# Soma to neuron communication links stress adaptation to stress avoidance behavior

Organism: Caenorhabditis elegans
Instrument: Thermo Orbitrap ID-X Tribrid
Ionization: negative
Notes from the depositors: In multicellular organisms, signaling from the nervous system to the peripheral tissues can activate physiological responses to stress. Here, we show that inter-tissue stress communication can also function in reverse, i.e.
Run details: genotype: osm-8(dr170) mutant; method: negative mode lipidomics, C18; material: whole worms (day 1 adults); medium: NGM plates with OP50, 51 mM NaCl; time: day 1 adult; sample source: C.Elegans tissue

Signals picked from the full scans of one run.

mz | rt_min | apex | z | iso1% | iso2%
521.224 | 3.77 | 5.9e4 | - | - | -
379.321 | 3.77 | 5.9e4 | - | - | -
280.228 | 3.77 | 5.7e4 | - | - | -
300.153 | 3.77 | 5.5e4 | - | - | -
286.000 | 3.77 | 5.0e4 | - | - | -
577.286 | 3.77 | 4.9e4 | - | - | -
437.363 | 3.80 | 1.3e5 | - | - | -
676.380 | 3.80 | 1.2e5 | - | - | -
590.346 | 3.80 | 1.2e5 | - | - | -
264.160 | 3.80 | 6.6e4 | - | - | -
597.473 | 3.80 | 6.0e4 | - | - | -
305.124 | 3.80 | 5.6e4 | - | - | -
396.320 | 3.80 | 4.5e4 | - | - | -
599.453 | 3.80 | 4.0e4 | - | - | -
442.107 | 3.83 | 1.3e5 | - | - | -
639.484 | 3.83 | 7.8e4 | - | - | -
483.405 | 3.83 | 7.5e4 | - | - | -
611.489 | 3.83 | 6.2e4 | - | - | -
710.423 | 3.83 | 5.8e4 | - | - | -
314.010 | 3.83 | 4.5e4 | - | - | -
481.426 | 3.85 | 1.0e5 | - | - | -
341.124 | 3.85 | 5.9e4 | - | - | -
842.481 | 3.85 | 5.8e4 | - | - | -
606.341 | 3.85 | 5.1e4 | - | - | -
330.164 | 3.85 | 4.7e4 | - | - | -
482.393 | 3.85 | 3.8e4 | - | - | -
388.205 | 3.85 | 3.5e4 | - | - | -
575.346 | 3.88 | 2.1e5 | - | - | -
369.243 | 3.88 | 1.9e5 | - | - | -
427.306 | 3.88 | 1.9e5 | - | - | -
341.197 | 3.88 | 1.4e5 | - | - | -
788.471 | 3.88 | 7.9e4 | - | - | -
734.461 | 3.88 | 6.9e4 | - | - | -
592.362 | 3.88 | 6.6e4 | - | - | -
258.143 | 3.88 | 4.2e4 | - | - | -
478.293 | 3.90 | 1.3e5 | - | - | -
718.429 | 3.90 | 1.2e5 | 1 | 44 | -
443.104 | 3.90 | 8.7e4 | - | - | -
511.437 | 3.90 | 7.7e4 | - | - | -
593.479 | 3.90 | 4.6e4 | - | - | -
914.538 | 3.90 | 4.4e4 | - | - | -
439.306 | 3.93 | 1.3e5 | - | - | -
539.431 | 3.93 | 1.1e5 | - | - | -
634.372 | 3.93 | 1.1e5 | - | - | -
520.304 | 3.93 | 7.9e4 | - | - | -
439.182 | 3.93 | 7.6e4 | - | - | -
609.473 | 3.93 | 7.3e4 | - | - | -
527.359 | 3.93 | 7.2e4 | - | - | -
473.202 | 3.93 | 4.9e4 | - | - | -
563.270 | 3.93 | 4.2e4 | - | - | -
305.240 | 3.95 | 1.2e5 | - | - | -
367.321 | 3.95 | 1.2e5 | - | - | -
553.447 | 3.95 | 9.5e4 | - | - | -
355.321 | 3.95 | 8.0e4 | - | - | -
886.544 | 3.95 | 5.5e4 | - | - | -
667.515 | 3.95 | 5.0e4 | - | - | -
455.265 | 3.95 | 3.8e4 | - | - | -
313.078 | 3.98 | 1.1e5 | - | - | -
499.327 | 3.98 | 5.2e4 | - | - | -
505.229 | 3.98 | 5.1e4 | - | - | -
431.265 | 3.98 | 4.9e4 | - | - | -
625.504 | 3.98 | 4.6e4 | - | - | -
499.254 | 3.98 | 4.0e4 | - | - | -
582.377 | 4.00 | 2.0e5 | 1 | 36 | -
431.316 | 4.00 | 1.7e5 | - | - | -
506.325 | 4.00 | 1.7e5 | - | - | -
463.327 | 4.00 | 1.6e5 | - | - | -
501.129 | 4.00 | 1.3e5 | - | - | -
299.026 | 4.00 | 6.6e4 | - | - | -
469.317 | 4.00 | 6.4e4 | - | - | -
359.244 | 4.00 | 4.7e4 | - | - | -
561.095 | 4.03 | 1.1e5 | - | - | -
844.497 | 4.03 | 5.6e4 | - | - | -
523.436 | 4.03 | 5.2e4 | - | - | -
630.377 | 4.03 | 4.8e4 | - | - | -
566.346 | 4.05 | 1.3e5 | - | - | -
451.379 | 4.05 | 1.2e5 | - | - | -
680.413 | 4.05 | 9.4e4 | - | - | -
772.476 | 4.05 | 5.9e4 | - | - | -
507.244 | 4.05 | 5.9e4 | - | - | -
485.348 | 4.05 | 4.9e4 | - | - | -
525.452 | 4.05 | 4.4e4 | - | - | -
579.463 | 4.05 | 3.7e4 | - | - | -
666.398 | 4.08 | 2.3e5 | - | - | -
385.236 | 4.08 | 2.0e5 | - | - | -
402.322 | 4.08 | 1.7e5 | - | - | -
455.316 | 4.08 | 1.5e5 | - | - | -
359.153 | 4.08 | 1.5e5 | - | - | -
342.301 | 4.08 | 1.3e5 | - | - | -
291.091 | 4.08 | 8.5e4 | - | - | -
495.172 | 4.08 | 7.6e4 | - | - | -
872.528 | 4.08 | 6.9e4 | - | - | -
541.375 | 4.08 | 6.2e4 | - | - | -
457.188 | 4.08 | 6.0e4 | - | - | -
429.176 | 4.08 | 5.6e4 | - | - | -
802.486 | 4.08 | 5.3e4 | - | - | -
255.241 | 4.08 | 4.9e4 | - | - | -
299.202 | 4.08 | 4.7e4 | - | - | -
383.353 | 4.08 | 4.5e4 | - | - | -
540.435 | 4.08 | 4.1e4 | - | - | -
547.239 | 4.08 | 3.9e4 | - | - | -
452.314 | 4.10 | 2.2e5 | - | - | -
291.233 | 4.10 | 2.2e5 | - | - | -
429.322 | 4.10 | 1.5e5 | - | - | -
509.421 | 4.10 | 1.5e5 | 1 | 46 | -
425.363 | 4.10 | 1.2e5 | - | - | -
360.192 | 4.10 | 1.1e5 | - | - | -
910.544 | 4.10 | 8.7e4 | - | - | -
545.260 | 4.10 | 5.5e4 | - | - | -
433.317 | 4.10 | 5.3e4 | - | - | -
913.563 | 4.10 | 5.0e4 | - | - | -
495.442 | 4.10 | 4.6e4 | - | - | -
441.285 | 4.10 | 4.6e4 | - | - | -
415.160 | 4.10 | 4.0e4 | - | - | -
395.353 | 4.13 | 1.4e5 | 1 | 28 | -
457.296 | 4.13 | 1.2e5 | - | - | -
569.369 | 4.13 | 1.0e5 | - | - | -
465.395 | 4.13 | 7.8e4 | - | - | -
930.570 | 4.13 | 5.8e4 | - | - | -
547.312 | 4.13 | 4.9e4 | - | - | -
258.106 | 4.13 | 4.8e4 | - | - | -
404.200 | 4.13 | 4.3e4 | - | - | -
672.388 | 4.13 | 4.2e4 | - | - | -
411.238 | 4.13 | 4.1e4 | - | - | -
752.471 | 4.15 | 1.1e5 | - | - | -
734.461 | 4.15 | 9.8e4 | - | - | -
758.460 | 4.15 | 7.8e4 | - | - | -
559.350 | 4.15 | 6.9e4 | - | - | -
618.377 | 4.15 | 6.4e4 | - | - | -
310.202 | 4.15 | 4.2e4 | - | - | -
499.291 | 4.15 | 4.1e4 | - | - | -
569.137 | 4.18 | 1.4e5 | 1 | 39 | -
912.559 | 4.18 | 7.4e4 | - | - | -
826.487 | 4.18 | 6.3e4 | - | - | -
674.403 | 4.18 | 6.3e4 | - | - | -
929.557 | 4.18 | 4.1e4 | - | - | -
459.296 | 4.18 | 4.0e4 | - | - | -
593.318 | 4.18 | 3.8e4 | - | - | -
545.369 | 4.21 | 7.8e4 | - | - | -
808.476 | 4.21 | 5.6e4 | - | - | -
904.554 | 4.21 | 4.6e4 | - | - | -
483.332 | 4.21 | 4.5e4 | - | - | -
770.460 | 4.21 | 4.5e4 | - | - | -
563.271 | 4.21 | 4.4e4 | - | - | -
810.491 | 4.21 | 4.1e4 | - | - | -
443.301 | 4.21 | 3.8e4 | - | - | -
587.147 | 4.21 | 3.5e4 | - | - | -
255.224 | 4.23 | 6.3e4 | - | - | -
389.145 | 4.23 | 5.1e4 | - | - | -
786.492 | 4.23 | 4.8e4 | - | - | -
575.270 | 4.23 | 3.8e4 | - | - | -
874.544 | 4.23 | 3.7e4 | - | - | -
479.410 | 4.26 | 9.2e4 | - | - | -
760.476 | 4.26 | 4.4e4 | - | - | -
437.202 | 4.26 | 3.9e4 | - | - | -
465.198 | 4.28 | 1.9e5 | - | - | -
604.362 | 4.28 | 1.8e5 | - | - | -
293.070 | 4.28 | 1.7e5 | - | - | -
398.233 | 4.28 | 9.7e4 | - | - | -
525.219 | 4.28 | 6.5e4 | - | - | -
387.275 | 4.28 | 5.1e4 | - | - | -
577.286 | 4.28 | 4.6e4 | - | - | -
330.164 | 4.28 | 4.0e4 | - | - | -
485.275 | 4.28 | 3.8e4 | - | - | -
393.176 | 4.28 | 3.6e4 | - | - | -
494.224 | 4.28 | 3.5e4 | - | - | -
559.312 | 4.31 | 4.0e4 | - | - | -
898.543 | 4.31 | 3.9e4 | - | - | -
281.176 | 4.31 | 3.6e4 | - | - | -
650.403 | 4.33 | 7.7e4 | - | - | -
888.559 | 4.33 | 6.9e4 | - | - | -
297.171 | 4.33 | 5.8e4 | - | - | -
620.356 | 4.33 | 5.6e4 | - | - | -
531.353 | 4.33 | 4.7e4 | - | - | -
376.205 | 4.33 | 4.0e4 | - | - | -
267.160 | 4.33 | 3.7e4 | - | - | -
421.344 | 4.36 | 2.3e5 | - | - | -
606.377 | 4.36 | 1.5e5 | - | - | -
706.429 | 4.36 | 8.8e4 | - | - | -
421.244 | 4.36 | 4.5e4 | - | - | -
331.212 | 4.36 | 3.7e4 | - | - | -
618.569 | 4.38 | 1.1e5 | - | - | -
892.533 | 4.38 | 4.9e4 | - | - | -
695.311 | 4.38 | 4.8e4 | - | - | -
299.006 | 4.38 | 4.8e4 | - | - | -
474.286 | 4.38 | 4.5e4 | - | - | -
309.280 | 4.38 | 4.3e4 | - | - | -
317.976 | 4.38 | 4.0e4 | - | - | -
872.564 | 4.38 | 3.9e4 | - | - | -
513.379 | 4.38 | 3.9e4 | - | - | -
814.486 | 4.38 | 3.9e4 | - | - | -
617.391 | 4.38 | 3.7e4 | - | - | -
584.220 | 4.41 | 1.2e5 | - | - | -
563.235 | 4.41 | 7.1e4 | - | - | -
357.264 | 4.41 | 4.9e4 | - | - | -
559.276 | 4.41 | 4.8e4 | - | - | -
529.265 | 4.41 | 4.5e4 | - | - | -
521.224 | 4.41 | 4.5e4 | - | - | -
288.292 | 4.41 | 3.7e4 | - | - | -
429.285 | 4.41 | 3.6e4 | - | - | -
